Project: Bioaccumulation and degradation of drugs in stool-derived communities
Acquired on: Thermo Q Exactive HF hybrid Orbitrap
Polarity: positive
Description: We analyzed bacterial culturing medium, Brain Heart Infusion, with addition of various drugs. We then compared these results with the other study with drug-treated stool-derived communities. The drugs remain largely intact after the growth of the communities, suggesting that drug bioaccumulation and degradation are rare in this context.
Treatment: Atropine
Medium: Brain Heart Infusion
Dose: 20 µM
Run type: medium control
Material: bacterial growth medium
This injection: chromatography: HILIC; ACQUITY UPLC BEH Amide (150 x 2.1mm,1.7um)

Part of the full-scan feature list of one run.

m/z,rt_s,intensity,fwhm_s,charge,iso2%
260.805,194,3.8e5,6,3,-
107.071,196,9.7e5,31,-,-
61.040,197,1.0e6,11,-,-
125.986,197,9.2e5,14,-,-
167.013,197,7.4e5,13,-,-
84.081,197,6.6e5,15,-,-
90.055,198,2.4e6,2,-,-
118.065,198,2.2e6,43,-,-
81.017,198,1.6e6,3,-,-
159.969,198,9.2e5,28,-,-
113.964,198,7.3e5,28,-,-
214.102,198,4.0e5,27,-,-
146.165,199,4.4e6,16,1,-
90.055,201,2.8e6,5,-,-
74.097,201,2.0e6,7,-,-
80.025,201,7.0e5,29,-,-
118.065,202,2.4e6,2,-,-
141.959,202,2.4e6,31,-,-
242.983,203,1.1e6,25,-,-
90.055,203,2.7e6,4,-,-
118.065,203,2.4e6,2,-,-
214.099,203,3.7e5,21,-,-
74.097,205,2.0e6,5,-,-
107.071,205,1.2e6,11,-,-
95.049,205,7.0e5,23,-,-
60.045,206,1.7e6,3,-,-
90.055,207,2.8e6,10,-,-
214.080,207,3.7e5,6,-,-
61.040,209,1.4e6,16,-,-
72.081,209,1.6e6,10,-,-
74.097,210,1.8e6,9,-,-
89.060,210,6.4e5,23,-,-
60.045,212,1.9e6,13,-,-
107.071,212,1.1e6,12,-,-
118.065,214,2.3e6,2,-,-
118.065,216,2.1e6,4,-,-
72.081,216,1.3e6,12,-,-
90.055,217,2.5e6,2,-,-
537.536,218,4.9e5,9,1,-
61.040,219,1.5e6,11,-,-
102.128,219,1.2e6,9,-,-
90.055,220,2.3e6,2,-,-
81.017,221,8.0e5,5,-,-
60.045,221,1.9e6,3,-,-
102.128,224,1.2e6,3,-,-
118.065,224,2.1e6,6,-,-
90.055,224,2.1e6,3,-,-
60.045,225,2.4e6,4,-,-
90.055,226,2.3e6,3,-,-
81.017,226,7.4e5,2,-,-
